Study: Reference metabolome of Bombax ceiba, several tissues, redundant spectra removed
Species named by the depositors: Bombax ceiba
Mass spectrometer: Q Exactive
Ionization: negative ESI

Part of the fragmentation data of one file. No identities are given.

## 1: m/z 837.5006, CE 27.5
59.0125	6
71.0126	4
101.0233	4
163.1120	4
165.1277	6
171.1018	7
197.1177	6
209.1178	10
211.1332	7
247.2065	6
253.0925	16
289.1809	4
291.1966	81
292.1997	7
293.2122	21
307.1913	12
309.2070	100
310.2104	10
323.2227	6
325.2021	8
543.2814	4
819.4893	4

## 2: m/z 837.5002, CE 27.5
59.0125	13
71.0125	13
89.0232	6
101.0233	8
113.0232	6
165.1283	5
197.1175	7
209.1178	11
211.1340	7
247.2063	10
253.0925	13
265.2173	75
289.1805	9
291.1966	46
292.2005	7
293.2116	11
307.1909	11
309.2072	73
310.2104	13
311.2216	13
545.2958	8
837.5002	100

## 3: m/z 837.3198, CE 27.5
122.0601	9
140.0707	21
239.0822	19
240.0891	8
253.0618	15
255.1132	10
261.1242	8
267.0772	35
270.1007	9
279.0772	8
281.0933	13
285.1241	39
293.0947	8
295.1089	16
297.1248	14
303.1353	8
321.0881	11
323.1036	18
787.2819	20
819.3097	100
820.3116	25
837.3203	42

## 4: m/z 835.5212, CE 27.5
59.0125	6
71.0125	5
89.0230	3
101.0234	4
165.1273	3
195.1388	8
223.1332	6
235.0824	4
253.0927	21
275.2015	7
291.1966	40
292.2007	4
293.2122	100
294.2157	9
323.2227	92
324.2257	10
559.3104	5

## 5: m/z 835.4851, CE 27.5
59.0125	8
71.0126	10
97.0648	6
101.0232	7
165.1277	8
181.1227	8
209.1177	19
211.1333	7
227.1288	6
235.0822	5
245.1911	8
253.0931	11
263.2014	8
289.1813	14
291.1967	41
307.1915	37
309.2072	100
310.2108	9
445.2086	5
543.2806	6
545.2979	13
835.4858	8

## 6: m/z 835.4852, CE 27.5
59.0125	11
71.0125	12
89.0231	7
101.0232	10
125.0961	8
163.1120	8
185.1175	9
191.1436	8
197.1176	10
209.1178	22
211.1335	7
235.0819	7
245.1908	15
253.0925	20
263.2012	8
289.1810	58
291.1967	40
307.1916	57
309.2072	100
310.2101	8
545.2979	6
835.4866	8

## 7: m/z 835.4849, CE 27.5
59.0125	11
61.9870	30
71.0125	10
89.0231	5
101.0232	6
125.0960	5
163.1118	11
165.1275	8
171.1017	13
185.1177	8
191.1431	8
197.1177	6
245.1905	13
247.2063	7
253.0925	21
289.1808	100
290.1843	9
291.1963	77
292.1996	7
307.1912	34
309.2068	94
310.2097	8

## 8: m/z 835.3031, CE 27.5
59.0125	32
71.0126	12
88.9867	13
89.0232	16
137.0237	13
165.0184	100
177.0185	21
179.0342	18
180.0420	71
192.0421	17
195.0656	99
207.0657	22
210.0527	16
225.0763	98
324.1002	12
339.1235	19
357.1345	17
369.1342	11
399.1443	16
429.1553	13
595.2189	14
655.2380	18

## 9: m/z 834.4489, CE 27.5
61.9870	100
289.1808	4
309.2070	4

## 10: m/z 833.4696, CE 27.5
59.0125	6
61.9870	10
71.0126	6
89.0232	3
101.0232	4
109.0647	7
125.0962	3
185.1174	5
191.1434	3
209.1176	8
245.1909	8
253.0926	10
287.1646	5
289.1809	100
290.1842	9
291.1966	3
305.1758	4
307.1914	29
309.2066	5

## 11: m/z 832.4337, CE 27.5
61.9870	100

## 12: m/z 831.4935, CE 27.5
71.0126	8
78.9846	6
79.9561	26
80.9639	72
85.0283	2
94.9796	16
101.0232	2
106.9796	3
122.9748	4
125.0234	3
134.9747	5
148.9904	6
152.9853	6
164.9855	11
206.9963	3
225.0070	19
283.0497	2
831.4935	100

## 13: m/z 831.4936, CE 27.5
71.0126	10
78.9846	8
79.9561	46
80.9639	100
85.0282	3
87.0073	4
94.9796	23
101.0231	3
106.9797	5
122.9746	6
125.0234	4
134.9749	6
148.9905	9
152.9855	8
164.9854	17
206.9965	5
225.0071	28
537.2739	3
831.4935	76

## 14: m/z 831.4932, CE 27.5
71.0125	7
78.9847	6
79.9560	30
80.9639	75
85.0283	3
87.0076	2
94.9796	16
101.0232	3
106.9796	3
122.9745	4
125.0233	3
134.9747	4
148.9904	6
152.9853	6
164.9855	11
206.9966	3
225.0068	18
283.0493	2
831.4932	100

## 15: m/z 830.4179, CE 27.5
61.9870	100

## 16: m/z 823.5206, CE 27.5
71.0125	9
83.0490	4
97.0645	4
111.0806	4
113.0962	5
151.1119	22
165.1276	24
179.1069	8
181.1227	25
191.1070	14
209.1177	100
210.1206	5
211.1334	5
227.1288	5
247.2070	5
277.2174	10
281.2130	4
291.1967	14
295.1900	5
309.1709	7
309.2065	51
310.2105	6

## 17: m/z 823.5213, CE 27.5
59.0125	11
71.0125	9
85.0282	10
89.0232	6
97.0646	3
101.0233	8
113.0233	5
161.0443	4
171.1018	29
211.1333	17
229.1441	13
235.0820	11
253.0926	33
277.2172	87
278.2206	9
291.1967	8
295.2277	9
309.2072	23
327.2176	100
328.2212	9
545.2970	3
563.3065	5

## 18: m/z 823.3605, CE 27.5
59.0125	25
61.9870	18
71.0125	94
72.9918	44
89.0232	20
96.9589	7
101.0233	16
113.0233	8
114.9329	6
115.0026	48
133.0132	45
283.0242	8
291.1965	47
292.2003	6
309.2070	100
310.2110	12
397.1348	24
415.1453	23
707.3490	69
708.3519	12
805.3493	14
823.3589	49

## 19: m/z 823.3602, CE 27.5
59.0125	30
61.9870	21
71.0126	83
72.9918	36
73.0283	10
89.0232	21
101.0233	18
113.0232	11
115.0026	25
116.9274	63
117.0184	10
133.0132	15
247.2066	6
291.1968	38
309.2073	100
310.2110	9
397.1345	31
415.1451	25
707.3494	70
708.3538	14
805.3511	19
823.3613	30

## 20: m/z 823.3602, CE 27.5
59.0125	23
61.9870	17
71.0126	71
72.9918	30
73.0280	6
89.0232	19
101.0232	15
113.0236	7
115.0026	20
116.9275	63
117.0181	6
125.0233	6
133.0131	12
291.1966	29
309.2072	100
310.2104	8
397.1349	31
415.1452	21
707.3488	58
708.3519	14
805.3459	10
823.3628	22

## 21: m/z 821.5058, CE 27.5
59.0125	5
61.9870	13
71.0125	4
101.0234	4
125.0961	3
171.1018	6
185.1174	4
195.1385	9
211.1334	66
212.1371	4
223.1335	6
253.0926	20
275.2012	8
291.1966	49
292.1997	5
293.2122	100
294.2155	10
309.2070	5

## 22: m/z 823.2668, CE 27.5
148.0520	96
149.0554	4
163.0756	100
164.0790	5

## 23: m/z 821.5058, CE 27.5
59.0125	5
71.0125	5
89.0232	3
101.0232	5
111.0804	6
195.1384	8
197.1176	28
211.1333	5
223.1335	7
253.0926	26
275.2014	6
291.1966	23
292.1999	3
293.2121	100
294.2155	11
309.2070	63
310.2102	7

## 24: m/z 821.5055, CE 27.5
59.0125	7
71.0125	6
89.0231	4
101.0232	6
195.1384	11
221.1539	3
223.1335	6
235.0819	4
247.2063	4
253.0928	18
275.2017	5
291.1967	36
293.2122	97
294.2158	8
309.2070	100
310.2109	8
527.2850	4
545.2958	17
821.5067	9

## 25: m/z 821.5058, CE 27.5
59.0125	7
71.0125	5
89.0232	4
101.0233	5
165.1275	5
195.1382	10
197.1177	10
223.1334	7
247.2062	5
253.0927	29
275.2014	7
291.1967	71
292.2002	7
293.2122	100
294.2157	10
309.2071	100
310.2104	11

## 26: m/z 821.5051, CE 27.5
59.0125	9
61.9871	22
71.0126	7
89.0232	6
101.0234	7
171.1021	5
195.1391	8
211.1330	7
235.0820	5
247.2065	5
253.0927	26
275.2014	9
277.2171	11
289.1808	5
291.1966	49
292.2003	11
293.2122	93
294.2168	8
309.2071	100
310.2101	10
311.2208	8
545.2958	13

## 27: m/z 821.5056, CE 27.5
59.0125	6
71.0125	5
89.0233	3
101.0232	5
111.0804	8
169.1225	4
195.1385	9
197.1176	37
211.1333	6
223.1333	6
253.0925	31
275.2015	5
291.1967	13
293.2121	100
294.2155	11
309.2070	56
310.2103	6

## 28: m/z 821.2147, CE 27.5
81.0333	11
95.0492	5
97.0284	3
99.0441	8
117.0334	11
121.0284	3
123.0439	5
125.0234	30
137.0238	4
167.0341	100
168.0374	4
197.0448	22
235.0243	5
287.0783	4
329.0667	54
330.0707	5
359.0774	7
371.0999	4
449.1089	20

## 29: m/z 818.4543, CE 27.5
61.9870	100

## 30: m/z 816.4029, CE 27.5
61.9870	100

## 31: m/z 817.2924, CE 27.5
243.0295	5
258.0168	12
259.0245	18
271.0249	35
272.0326	100
273.0371	10
285.0040	3
285.0403	4
287.0199	14
299.0206	5
301.0354	48
304.0231	5
313.0345	4
331.0459	24
421.0776	47
422.0821	5
697.2495	12
817.2917	39

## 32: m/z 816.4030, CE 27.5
61.9870	100

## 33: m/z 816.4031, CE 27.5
61.9870	100

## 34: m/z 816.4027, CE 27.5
61.9870	100

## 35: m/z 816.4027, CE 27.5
61.9870	100

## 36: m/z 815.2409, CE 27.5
258.0168	19
259.0244	18
271.0247	22
272.0324	30
273.0397	7
283.0249	3
285.0400	7
301.0352	100
302.0387	8
331.0457	29
403.0670	10
815.2400	36

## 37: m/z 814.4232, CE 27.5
61.9870	100

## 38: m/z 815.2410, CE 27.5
258.0168	17
259.0244	16
271.0247	21
272.0324	28
273.0391	8
283.0242	4
285.0400	5
301.0352	100
302.0384	7
313.0357	3
331.0460	26
385.0546	3
403.0673	11
815.2402	32

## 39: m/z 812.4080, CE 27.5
61.9870	100

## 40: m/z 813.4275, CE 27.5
59.0125	16
61.9870	23
71.0126	8
97.0285	13
99.0075	12
125.0959	7
163.1119	11
171.1013	8
181.1223	15
197.1175	16
199.1332	7
207.1021	52
209.1180	9
225.1127	100
227.1278	9
243.1238	12
253.0921	11
291.1964	30
309.2068	63
461.2022	29
753.4058	49
754.4107	15

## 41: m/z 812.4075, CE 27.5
61.9870	100

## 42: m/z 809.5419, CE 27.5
195.1383	13
277.2171	15
295.2277	100
296.2311	10

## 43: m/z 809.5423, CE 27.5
185.1175	6
279.2328	6
293.2121	100
294.2155	10

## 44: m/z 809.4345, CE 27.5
59.0125	39
61.9870	12
71.0125	20
72.9918	13
87.0439	10
105.0181	8
109.0647	7
115.0025	10
131.0338	6
133.0132	38
133.0495	71
195.1378	11
205.1229	14
223.1334	98
224.1364	9
235.0816	7
253.0927	12
289.1811	100
290.1838	9
307.1908	8
309.2070	6
459.2216	13

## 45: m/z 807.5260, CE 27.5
59.0125	5
71.0125	6
89.0232	4
101.0232	5
171.1020	6
195.1384	19
223.1338	5
253.0924	26
255.2326	5
275.2014	4
277.2172	15
293.2121	76
294.2154	5
295.2276	100
296.2310	8
571.4366	4

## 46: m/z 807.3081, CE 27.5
59.0125	17
61.9870	17
71.0125	15
89.0232	20
101.0232	8
119.0339	9
137.0235	13
151.0392	15
161.0236	48
165.0184	84
176.0470	23
179.0342	100
179.0548	9
180.0420	47
191.0704	9
194.0578	66
195.0655	56
209.0814	92
210.0533	9
225.0764	70
387.1449	17
597.2170	12

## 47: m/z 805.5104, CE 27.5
111.0804	8
195.1384	6
277.2175	5
291.1967	100
292.2000	10

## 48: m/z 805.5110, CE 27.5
59.0125	3
195.1384	9
223.1334	6
253.0926	16
275.2016	6
293.2122	100
294.2155	8

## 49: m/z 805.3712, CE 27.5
59.0125	30
71.0125	21
85.0282	4
89.0232	22
101.0232	16
113.0233	9
119.0339	9
141.0913	5
321.1553	100
322.1588	7

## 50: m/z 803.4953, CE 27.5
59.0125	4
71.0125	4
80.9640	4
101.0233	4
109.0646	4
235.0819	6
253.0927	11
277.2172	100
278.2207	11
289.1809	60
290.1843	7
307.1918	5

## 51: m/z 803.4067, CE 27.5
59.0125	20
61.9870	15
71.0125	18
89.0230	10
101.0232	10
153.0910	15
169.1225	100
171.1018	41
185.1175	9
197.1173	11
209.1176	100
211.1332	42
227.1281	9
235.0826	11
253.0924	19
289.1807	21
307.1912	70
325.2017	32
525.2717	10
543.2811	20
695.4022	28
713.4135	9

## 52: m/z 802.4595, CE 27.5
61.9870	100

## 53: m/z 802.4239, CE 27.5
61.9870	100

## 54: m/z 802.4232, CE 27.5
61.9870	100

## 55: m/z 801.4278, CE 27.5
59.0125	6
61.9873	5
69.0333	6
71.0125	8
97.0647	6
101.0232	7
125.0959	4
161.0961	3
171.1019	13
179.1070	8
193.1225	8
197.1177	67
198.1207	4
225.1492	10
241.1076	3
243.1609	5
253.0927	5
287.0201	5
315.0139	3
341.2329	14
681.2506	4
801.4279	100

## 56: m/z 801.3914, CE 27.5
59.0125	64
61.9870	18
71.0125	54
85.0283	17
87.0074	14
89.0231	37
96.9589	17
101.0232	36
113.0232	18
125.0960	18
171.1018	50
209.1179	14
211.1331	16
233.1543	57
249.1496	25
385.2379	21
397.1350	22
403.2491	39
421.2594	20
783.3811	100
784.3841	22
801.3936	73

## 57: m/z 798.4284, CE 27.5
61.9870	100

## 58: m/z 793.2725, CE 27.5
59.0125	4
172.0005	6
223.1337	10
277.2153	4
291.1971	9
460.1908	12
461.1967	8
475.2114	6
519.2026	12
534.2277	3
621.2714	100
622.2758	20

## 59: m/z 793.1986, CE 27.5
227.0346	6
255.0299	10
271.0247	3
272.0319	3
283.0247	100
284.0290	9
325.0338	5
403.0666	21
793.1970	21

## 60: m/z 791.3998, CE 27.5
61.9870	78
71.0126	10
72.9917	7
78.9578	19
80.9638	20
171.1020	11
185.1172	7
209.1178	73
211.1342	7
227.1276	29
253.0920	17
272.0298	12
273.0357	7
287.0190	9
291.1975	22
293.2106	8
309.2065	100
310.2091	13
545.2962	29
737.4052	12
755.4182	19
791.3959	38

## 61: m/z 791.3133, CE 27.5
59.0125	8
71.0125	8
89.0232	10
101.0231	4
113.0234	4
119.0338	3
151.0392	9
161.0235	33
176.0470	18
179.0342	58
179.0549	6
191.0708	6
194.0578	50
209.0813	100
210.0847	5
419.1713	8
581.2237	8

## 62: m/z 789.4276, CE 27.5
59.0125	11
61.9870	8
71.0126	8
85.0282	6
89.0233	5
97.0284	6
99.0076	17
125.0961	9
163.1119	10
171.1019	34
181.1227	17
199.1337	14
207.1021	29
209.1180	5
211.1332	8
225.1128	45
243.1234	25
253.0930	9
309.2072	7
327.2175	24
331.1895	12
789.4283	100

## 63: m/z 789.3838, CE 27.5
59.0125	23
61.9870	36
71.0125	88
101.0231	17
109.0646	16
171.1017	63
185.1176	19
197.1180	16
201.1124	30
207.1023	43
209.1180	47
225.1127	29
253.0920	26
272.0315	17
287.0187	22
291.1964	52
307.1914	37
309.2072	100
545.3022	17
717.3854	25
735.3951	71
753.4059	54
